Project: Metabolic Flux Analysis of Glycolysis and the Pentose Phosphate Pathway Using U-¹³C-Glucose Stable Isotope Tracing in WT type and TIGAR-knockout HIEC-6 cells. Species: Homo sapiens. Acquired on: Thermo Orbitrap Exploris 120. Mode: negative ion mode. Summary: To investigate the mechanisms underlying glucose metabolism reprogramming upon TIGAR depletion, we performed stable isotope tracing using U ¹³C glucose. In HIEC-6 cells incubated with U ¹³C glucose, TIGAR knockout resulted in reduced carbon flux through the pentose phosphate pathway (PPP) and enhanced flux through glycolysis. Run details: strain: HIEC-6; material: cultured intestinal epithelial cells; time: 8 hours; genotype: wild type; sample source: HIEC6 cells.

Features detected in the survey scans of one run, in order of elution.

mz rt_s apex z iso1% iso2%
258.7641 214 7.1e5 - - -
155.8656 214 7.1e5 - - -
332.6968 214 6.4e5 - - -
112.9225 214 4.6e5 - - -
556.4915 214 3.3e5 - - -
160.9356 214 3.2e5 - - -
630.4240 214 3.0e5 - - -
708.3512 214 2.9e5 - - -
690.3799 214 2.8e5 - - -
257.8192 214 2.6e5 - - -
692.3772 214 2.4e5 - - -
632.4216 214 2.4e5 - - -
616.4473 214 2.3e5 - - -
628.4271 214 2.1e5 - - -
554.4944 214 2.1e5 - - -
277.7852 214 2.0e5 - - -
542.5152 214 1.9e5 - - -
1008.0750 214 1.8e5 - - -
986.1102 214 1.8e5 - - -
686.3853 214 1.6e5 - - -
560.4862 214 1.6e5 - - -
110.8991 215 1.6e6 - - -
234.9758 215 1.5e6 - - -
89.0244 215 8.7e5 - - -
334.6940 215 5.2e5 - - -
256.7671 215 5.2e5 - - -
260.7615 215 3.8e5 - - -
219.8454 215 3.6e5 - - -
330.6997 215 3.6e5 - - -
173.0567 215 3.1e5 - - -
210.9313 215 3.0e5 - - -
988.1071 215 2.9e5 - - -
706.3539 215 2.9e5 - - -
221.8425 215 2.5e5 - - -
482.5593 215 2.5e5 - - -
336.6916 215 2.5e5 - - -
688.3830 215 2.4e5 - - -
480.5617 215 2.3e5 - - -
114.9207 215 1.9e5 - - -
634.4190 215 1.8e5 - - -
992.1012 215 1.8e5 - - -
112.8972 215 1.6e5 - - -
255.8222 215 3.1e5 - - -
98.9491 215 3.0e5 - - -
213.9263 215 2.4e5 - - -
558.4887 215 2.1e5 - - -
156.9123 215 2.1e5 - - -
189.8614 215 1.7e5 - - -
105.0378 215 2.6e5 - - -
187.8847 215 1.6e5 - - -
146.0459 215 1.2e6 - - -
102.0197 215 1.2e6 - - -
116.0354 215 5.3e5 - - -
85.0043 215 4.9e5 - - -
211.9292 215 4.8e5 - - -
112.9856 215 2.8e5 - - -
77.0155 215 2.2e5 - - -
83.0251 215 1.7e5 - - -
105.0378 216 1.0e6 - - -
113.0244 216 4.8e5 - - -
149.0551 216 3.7e5 - - -
304.8560 216 2.7e5 - - -
157.9942 216 3.1e5 - - -
402.8330 216 2.0e5 - - -
306.8533 216 1.8e5 - - -
112.9225 216 3.5e5 - - -
230.9234 217 3.2e5 - - -
662.7667 217 1.7e5 - - -
664.7642 217 1.6e5 - - -
426.8774 217 7.6e5 1 11 58
622.8314 217 4.6e5 1 14 69
720.8085 217 3.1e5 1 18 86
328.9005 217 1.1e6 1 8 46
524.8544 217 4.8e5 1 12 67
818.7855 217 3.0e5 1 20 84
760.7436 217 1.8e5 1 20 87
916.7620 217 1.7e5 1 24 105
646.8759 218 1.5e6 1 17 43
744.8529 218 8.5e5 1 15 41
431.9275 218 6.1e5 - - -
842.8297 218 4.7e5 1 19 54
940.8065 218 2.3e5 1 21 55
728.8790 218 1.9e5 1 22 -
858.7203 218 1.8e5 1 21 80
167.0657 218 6.6e5 - - -
113.0244 219 4.9e5 - - -
85.0295 219 3.8e5 - - -
172.0009 219 1.7e5 - - -
158.9975 219 3.7e5 - - -
131.0445 219 1.6e5 - - -
102.0463 219 1.6e5 - - -
185.0762 219 1.6e6 - - -
85.0295 219 4.8e5 - - -
179.0561 219 4.3e5 1 9 -
101.0244 219 3.5e5 - - -
100.0306 219 3.4e5 - - -
87.0272 219 2.8e5 - - -
119.0350 219 2.6e5 - - -
113.0244 220 7.0e5 - - -
71.0139 220 7.0e5 - - -
149.0551 220 5.7e5 - - -
76.0396 220 4.2e5 - - -
136.0518 220 3.8e5 - - -
183.0606 220 1.8e5 - - -
89.0244 220 1.5e6 - - -
123.0484 220 9.6e5 - - -
90.0188 220 4.1e5 - - -
134.8947 220 1.8e5 - - -
105.0378 220 1.5e6 - - -
244.0939 220 6.1e5 1 25 -
215.0332 220 4.9e5 - - -
379.1455 220 2.5e5 - - -
161.0456 220 2.2e5 - - -
117.0379 220 1.6e5 - - -
167.0657 220 8.8e5 - - -
269.0794 220 2.3e5 - - -
191.9838 221 4.4e5 - - -
101.0244 221 3.2e5 - - -
105.0378 222 1.4e6 - - -
90.0188 222 3.6e5 - - -
136.0518 222 3.3e5 - - -
85.0295 222 5.0e5 - - -
201.0255 222 3.8e5 1 17 -
173.0568 222 3.2e5 - - -
167.0657 222 8.2e5 - - -
132.9464 222 8.0e5 - - -
686.8110 222 5.4e5 1 19 66
103.0222 222 2.4e5 - - -
786.7862 223 2.9e5 1 18 -
105.0379 223 1.1e6 - - -
744.8530 223 6.7e5 1 19 49
130.0874 223 4.2e5 - - -
588.8340 223 4.0e5 1 15 53
882.7650 223 3.7e5 - - -
842.8297 223 3.2e5 - - -
844.8281 223 2.1e5 - - -
980.7417 223 1.9e5 1 25 79
430.9298 223 1.9e5 - - -
549.9024 223 1.9e5 - - -
132.9464 223 9.1e5 - - -
333.9507 223 5.3e5 - - -
529.9045 223 5.0e5 - - -
532.9249 223 3.7e5 - - -
332.9529 223 3.0e5 1 12 39
434.9479 224 7.1e5 - - -
238.9939 224 7.0e5 1 8 10
784.7880 224 5.1e5 - - -
630.9019 224 3.1e5 1 22 39
884.7634 224 2.3e5 1 24 -
528.9069 224 2.1e5 - - -
310.9344 224 1.9e5 - - -
408.9113 224 1.8e5 - - -
336.9710 224 1.1e6 1 9 14
670.8372 225 1.9e5 - - -
768.8141 225 1.7e5 - - -
320.9970 225 1.6e5 - - -
70.9835 225 4.6e5 - - -
221.0307 225 7.6e5 - - -
201.0255 225 4.5e5 - - -
119.0170 225 4.0e5 1 6 -
208.1190 225 4.0e5 1 10 -
245.9844 225 3.5e5 - - -
118.0510 225 3.0e5 - - -
216.0990 225 1.7e5 - - -
299.0650 225 2.3e5 1 11 -
230.0104 225 2.1e5 - - -
83.0251 225 1.9e5 - - -
86.0070 226 7.2e5 1 4 5
191.9838 226 5.0e5 - - -
212.0234 226 2.6e5 1 11 -
98.0247 226 2.5e5 - - -
134.0472 226 2.1e5 - - -
298.1296 226 1.9e5 1 14 -
128.0353 226 1.1e6 - - -
334.9780 226 3.9e5 1 10 -
86.0247 226 3.0e5 - - -
98.9490 226 4.1e5 - - -
163.8403 226 1.8e5 - - -
70.9835 226 7.3e5 - - -
116.9725 226 3.1e5 - - -
191.9838 228 5.2e5 - - -
190.9860 228 2.2e5 - - -
154.9474 228 2.1e5 - - -
117.9287 228 2.5e5 - - -
98.9491 228 4.2e5 - - -
89.0244 228 4.1e5 - - -
165.8373 228 2.9e5 - - -
236.9529 229 1.6e5 - - -
116.9725 229 5.8e5 - - -
89.0244 230 3.7e5 - - -
92.9280 230 2.2e5 - - -
108.9020 230 1.6e5 - - -
94.9251 230 1.6e5 - - -
92.0345 231 3.1e5 - - -
162.8425 231 2.0e5 - - -
118.9695 231 1.9e5 - - -
191.9838 231 5.6e5 - - -
163.8403 231 4.6e5 - - -
210.9313 231 2.2e5 - - -
117.9287 231 3.0e5 1 8 -
92.9280 231 2.6e5 - - -
94.9251 232 1.9e5 - - -
194.9058 232 1.7e6 - - -
116.9725 232 6.5e5 - - -
98.9491 232 3.9e5 - - -
195.9058 232 2.4e5 - - -
114.9341 232 1.6e5 - - -
117.9287 232 3.4e5 - - -
173.0932 233 2.7e5 - - -
158.9391 233 1.7e6 - - -
295.0501 233 1.5e6 1 10 35
236.9713 233 1.3e6 - - -
311.0240 233 8.2e5 1 8 37
167.8343 233 4.7e5 - - -
338.0431 233 4.1e5 - - -
190.9860 233 2.3e5 - - -
322.0691 233 1.2e6 1 12 -
102.0197 233 2.3e5 - - -
452.0068 233 1.9e5 - - -
174.8291 233 1.6e5 - - -
571.1046 233 1.6e5 - - -
327.1310 233 1.6e6 - - -
255.2330 233 5.4e5 - - -
595.1490 233 3.1e5 - - -
144.8664 233 2.4e5 - - -
238.9688 234 2.4e5 - - -
579.1751 234 1.6e5 - - -
335.0685 234 1.3e6 1 13 -
128.0353 234 1.1e6 - - -
773.2265 234 1.0e6 - - -
89.0244 234 5.1e5 - - -
132.0303 234 4.8e5 - - -
130.0874 234 4.5e5 - - -
116.0717 234 2.7e5 - - -
155.0462 234 2.6e5 - - -
372.9551 234 1.8e5 - - -
353.0322 234 8.1e5 - - -
789.2005 234 6.9e5 1 31 37
532.1076 234 6.0e5 - - -
499.1777 234 3.8e5 - - -
706.1717 234 2.9e5 1 66 -
494.1925 234 2.6e5 - - -
320.0979 234 2.3e5 - - -
235.9790 234 2.2e5 - - -
705.1739 234 2.0e5 - - -
127.0513 234 1.7e5 - - -
368.9629 235 1.2e6 - - -
571.0843 235 5.6e5 - - -
92.0345 235 3.8e5 - - -
511.2189 235 3.0e5 - - -
485.2027 235 2.7e5 - - -
112.9225 235 2.7e5 - - -
531.1097 235 2.6e5 - - -
774.2041 235 2.5e5 - - -
341.9686 235 2.3e5 - - -
364.9645 235 1.6e5 - - -
201.0710 235 1.6e6 1 24 22
366.9660 235 1.6e6 - - -
85.5790 235 5.2e5 - - -
774.2296 235 3.2e5 - - -
85.4681 235 2.9e5 - - -
137.8918 235 2.7e5 - - -
328.1343 235 2.3e5 - - -
775.2012 235 2.3e5 - - -
120.0315 235 2.0e5 - - -
236.8457 235 1.6e5 - - -
338.0168 235 6.0e5 1 34 -
335.0223 235 4.5e5 - - -
411.1554 235 4.2e5 - - -
272.9821 235 3.9e5 - - -
504.0497 235 3.1e5 - - -
136.0072 235 1.9e5 - - -
553.0922 235 1.7e5 - - -
197.1547 235 1.6e5 - - -
321.0903 235 1.6e5 - - -
209.0771 235 1.5e6 - - -
79.9565 235 1.5e6 - - -
447.1757 235 1.3e6 - - -
79.9573 235 1.2e6 - - -
354.0300 235 6.9e5 - - -
114.9493 235 3.8e5 - - -
1011.3236 235 3.3e5 1 54 -
237.3385 235 2.9e5 - - -
1027.2982 235 2.3e5 - - -
146.8634 235 1.8e5 - - -
533.1069 235 1.8e5 - - -
209.1547 236 3.7e5 - - -
775.2239 236 2.9e5 - - -
735.2714 236 2.8e5 - - -
241.0913 236 2.0e5 - - -
569.0875 236 1.2e6 - - -
773.2030 236 9.7e5 - - -
108.0294 236 8.6e5 - - -
165.0508 236 5.6e5 - - -
216.8537 236 5.4e5 - - -
355.0276 236 3.2e5 - - -
302.9408 236 2.9e5 - - -
283.2643 236 2.7e5 - - -
175.9625 236 2.1e5 - - -
606.8113 236 2.1e5 - - -
572.0767 236 1.7e5 - - -
468.1963 236 2.6e5 - - -
1033.3065 236 2.3e5 - - -
368.9565 236 1.7e5 - - -
757.2526 236 5.4e5 - - -
392.9816 236 2.6e5 - - -
567.0864 236 2.1e5 - - -
364.9644 236 1.8e5 - - -
132.9002 237 4.7e5 - - -
168.8362 237 3.7e5 - - -
172.8301 237 3.1e5 - - -
571.1047 237 1.8e5 - - -
167.8344 237 1.0e6 - - -
135.8948 237 8.9e5 1 6 -
620.2341 237 4.5e5 - - -
300.9436 237 2.7e5 - - -
343.0347 237 2.4e5 - - -
190.8592 237 2.1e5 - - -
322.0690 237 1.6e6 1 9 7
191.9838 237 6.6e5 - - -
236.9769 237 3.8e5 - - -
144.8664 237 2.8e5 - - -
118.9183 238 2.3e5 - - -
100.9461 238 1.7e5 - - -
170.8332 238 5.7e5 - - -
338.0430 238 3.2e5 - - -
82.9541 238 2.4e5 - - -
313.0211 238 1.9e5 - - -
217.0030 238 6.4e5 1 10 -
255.0648 238 5.4e5 1 5 -
99.9257 238 2.4e5 - - -
158.9393 238 1.3e6 - - -
162.8425 239 2.3e5 - - -
164.8396 239 2.0e5 - - -
210.9314 239 1.9e5 - - -
195.9058 239 4.3e5 - - -
92.9280 239 3.3e5 - - -
187.8847 239 2.8e5 - - -
94.9250 239 2.0e5 - - -
201.0255 240 6.0e5 - - -
118.9695 240 2.5e5 - - -
114.9341 240 4.3e5 - - -
223.0200 240 2.3e5 - - -
236.9713 240 1.3e6 - - -
117.9287 240 9.7e5 - - -
154.9474 240 3.2e5 - - -
172.9579 240 1.9e5 - - -
116.9725 241 1.6e6 - - -
119.0170 241 5.1e5 - - -
89.0244 241 3.7e5 - - -
401.0976 241 2.3e5 - - -
130.0510 241 1.7e5 - - -
649.0094 241 1.3e6 - - -
567.0063 241 1.2e6 - - -
410.9872 241 6.5e5 - - -
483.1009 241 4.8e5 - - -
565.1037 241 4.2e5 - - -
402.9999 241 3.6e5 - - -
427.0188 241 3.3e5 - - -
263.0125 241 2.6e5 - - -
99.0063 241 2.0e5 - - -
563.9858 241 1.1e6 - - -
485.0035 241 5.5e5 - - -
317.9768 241 1.5e6 - - -
528.9849 241 1.3e6 - - -
291.0075 241 1.1e6 - - -
373.0105 241 1.1e6 - - -
854.9998 241 1.0e6 - - -
141.0112 241 6.1e5 - - -
813.0156 241 5.5e5 - - -
209.0044 241 5.4e5 - - -
96.7569 241 4.0e5 - - -
772.9971 242 1.7e6 - - -
610.9875 242 1.5e6 - - -
537.0169 242 1.4e6 - - -
446.9817 242 1.2e6 - - -
645.9891 242 8.3e5 - - -
398.9820 242 7.0e5 - - -
76.2560 242 6.1e5 - - -
644.9911 242 4.5e5 - - -
202.0743 242 1.6e6 - - -
88.6722 242 7.8e5 - - -
200.9726 242 7.3e5 - - -
937.0030 242 8.5e5 - - -
774.9937 242 7.6e5 - - -
96.7569 242 7.1e5 - - -
388.0210 242 7.0e5 - - -
619.0194 242 1.4e6 - - -
106.7838 242 1.2e6 - - -
990.0258 242 9.6e5 - - -
606.8033 242 8.3e5 - - -
137.7589 242 6.1e5 - - -
117.2580 242 4.8e5 - - -
701.0226 243 1.2e6 - - -
920.5476 243 1.1e6 - - -
455.0135 243 1.0e6 - - -
973.5296 243 7.5e5 - - -
364.9788 243 1.5e6 - - -
1043.5521 243 1.4e6 - - -
692.9910 243 1.3e6 - - -
